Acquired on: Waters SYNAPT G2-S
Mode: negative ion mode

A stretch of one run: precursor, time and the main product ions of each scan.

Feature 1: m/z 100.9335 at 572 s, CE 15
Major, 20-100%:
99.9254	100.1172	100.9348

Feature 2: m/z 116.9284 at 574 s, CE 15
Major, 20-100%:
99.9262	100.9264	116.9273
Moderate, 5-20%:
53.0832	65.9168	75.9366	85.0147	95.0828	100.0713	101.9256	111.9376	114.8601

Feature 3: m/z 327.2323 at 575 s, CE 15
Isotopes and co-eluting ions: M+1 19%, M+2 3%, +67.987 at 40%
Major, 20-100%:
100.9334	109.0422	116.9303	119.0339	123.0063	132.9982	183.0177	184.0135	192.9723	193.0513	201.0430	205.0387	214.0434	226.0816	264.7292	267.1234	281.2470	298.9750	299.2601	300.2557	300.2624	314.0417

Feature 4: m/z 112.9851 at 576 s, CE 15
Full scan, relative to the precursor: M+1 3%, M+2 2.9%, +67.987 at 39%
Major, 20-100%:
99.9254
Moderate, 5-20%:
81.6708	100.9238	107.2428

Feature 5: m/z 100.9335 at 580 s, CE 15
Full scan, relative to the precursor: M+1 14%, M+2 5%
Major, 20-100%:
65.9825	73.0021	83.9317

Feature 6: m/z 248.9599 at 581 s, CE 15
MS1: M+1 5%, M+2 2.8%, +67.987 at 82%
Major, 20-100%:
121.0534	123.0321	167.9948	232.8307	232.9241	234.1135

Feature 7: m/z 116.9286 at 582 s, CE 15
Major, 20-100%:
93.9365	99.9266	116.9285
Moderate, 5-20%:
62.9262	62.9496	73.8855	92.0278	100.0549	100.9919	101.9246	102.0081	113.0322

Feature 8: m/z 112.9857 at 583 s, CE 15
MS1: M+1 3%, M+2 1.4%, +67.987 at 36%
Major, 20-100%:
99.9233	99.9279
Moderate, 5-20%:
97.9310

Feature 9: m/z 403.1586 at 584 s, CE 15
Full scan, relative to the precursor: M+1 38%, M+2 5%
Major, 20-100%:
116.9285	206.8971	288.0442	332.8089	337.2052	339.1994	347.1698	388.7267
Moderate, 5-20%:
99.9267	100.0994	118.9293	136.9148	183.0124	235.7675	238.8373	254.9171	278.9760	301.8058	320.0659	339.2065	339.2635	359.2386

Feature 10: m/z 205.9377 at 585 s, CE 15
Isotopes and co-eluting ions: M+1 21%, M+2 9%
Major, 20-100%:
100.9172	100.9249	107.0136	109.9352	115.9043	121.0001	123.9299	162.9638	165.9781	187.9234

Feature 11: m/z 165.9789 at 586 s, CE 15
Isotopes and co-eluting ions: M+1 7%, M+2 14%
Major, 20-100%:
134.0066	165.9805
Moderate, 5-20%:
135.0073	148.0198
Minor, 0-5%:
136.0047

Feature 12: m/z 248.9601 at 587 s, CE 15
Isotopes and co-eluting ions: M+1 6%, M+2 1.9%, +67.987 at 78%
Major, 20-100%:
116.9289	217.9808	223.9131	232.8707

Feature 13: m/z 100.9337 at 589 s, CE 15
Major, 20-100%:
83.9324

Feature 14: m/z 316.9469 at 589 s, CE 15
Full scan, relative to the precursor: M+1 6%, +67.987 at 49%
Major, 20-100%:
71.9515	112.9853	116.9304	134.0043	196.9421	216.8879	233.8331

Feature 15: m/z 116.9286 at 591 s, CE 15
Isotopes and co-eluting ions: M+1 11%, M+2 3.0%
Major, 20-100%:
50.9344	99.9262	100.9274	103.9618
Moderate, 5-20%:
59.9759	88.0863	88.8655	91.9376	101.9221	105.0480	107.1126	113.9969	116.9325

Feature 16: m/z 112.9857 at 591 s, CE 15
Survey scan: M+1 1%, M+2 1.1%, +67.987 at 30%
Major, 20-100%:
51.7812	65.2260	66.1756	99.9225	99.9276	100.1290

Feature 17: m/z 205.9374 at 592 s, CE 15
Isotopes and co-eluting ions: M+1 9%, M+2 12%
Major, 20-100%:
99.9131	105.0251	115.9028	120.9980	147.9126

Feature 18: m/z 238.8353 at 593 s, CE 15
Major, 20-100%:
115.9206	238.8344
Moderate, 5-20%:
132.9040	179.0453

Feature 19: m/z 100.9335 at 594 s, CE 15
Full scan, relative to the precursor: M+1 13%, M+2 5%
Major, 20-100%:
61.9809	74.8752	82.9702	85.0817	90.9467

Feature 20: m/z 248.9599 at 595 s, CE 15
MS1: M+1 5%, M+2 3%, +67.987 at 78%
Major, 20-100%:
99.9272	112.9855	116.9313	138.9317	142.0683	191.0365	205.1640

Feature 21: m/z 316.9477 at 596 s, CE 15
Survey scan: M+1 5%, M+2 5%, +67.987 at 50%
Major, 20-100%:
92.9063	92.9254	99.9270	102.9585	112.9867	113.9868	114.8373	116.9280	138.9091	143.0459	183.8564	199.8474	199.8537	204.9030

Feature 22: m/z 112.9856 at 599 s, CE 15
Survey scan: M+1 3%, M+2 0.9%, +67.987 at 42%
Major, 20-100%:
58.7725	99.9242

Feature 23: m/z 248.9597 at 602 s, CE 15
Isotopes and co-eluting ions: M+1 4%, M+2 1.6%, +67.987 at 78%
Major, 20-100%:
62.9840	87.9914	93.0255	105.0187	112.9854	117.1308	118.1533	130.1562	131.0433	135.9217	141.9448	149.1617	159.0237	166.8655	183.1559	199.9260	201.9221	205.1210	207.1775	230.1129	241.9649	245.9463

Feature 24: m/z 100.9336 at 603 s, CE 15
Major, 20-100%:
99.9253	100.9280

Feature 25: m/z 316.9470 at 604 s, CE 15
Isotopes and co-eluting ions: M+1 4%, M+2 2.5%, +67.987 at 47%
Major, 20-100%:
116.9264	199.0324	206.8959	288.0681
Moderate, 5-20%:
156.8494	275.0372

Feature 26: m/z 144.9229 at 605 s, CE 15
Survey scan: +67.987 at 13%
Major, 20-100%:
100.9337

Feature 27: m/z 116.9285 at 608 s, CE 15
Major, 20-100%:
88.9191	99.9257
Moderate, 5-20%:
81.9747	99.9955	100.9264

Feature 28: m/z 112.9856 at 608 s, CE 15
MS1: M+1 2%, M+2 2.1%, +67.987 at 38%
Major, 20-100%:
98.7259	99.9245

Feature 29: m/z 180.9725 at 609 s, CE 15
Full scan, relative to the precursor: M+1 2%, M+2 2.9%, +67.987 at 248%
Major, 20-100%:
90.5163	109.0149	116.9266

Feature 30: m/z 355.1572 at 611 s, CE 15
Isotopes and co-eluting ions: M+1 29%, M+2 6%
Major, 20-100%:
116.9276	311.1714	355.1568
Moderate, 5-20%:
83.9301	98.9416	99.0722	100.9303	117.9276	139.1741	149.9769	152.9754	195.0960	206.8940	223.1003	226.2300	268.9878	297.1494	311.1640	313.1661	320.1395	338.1544
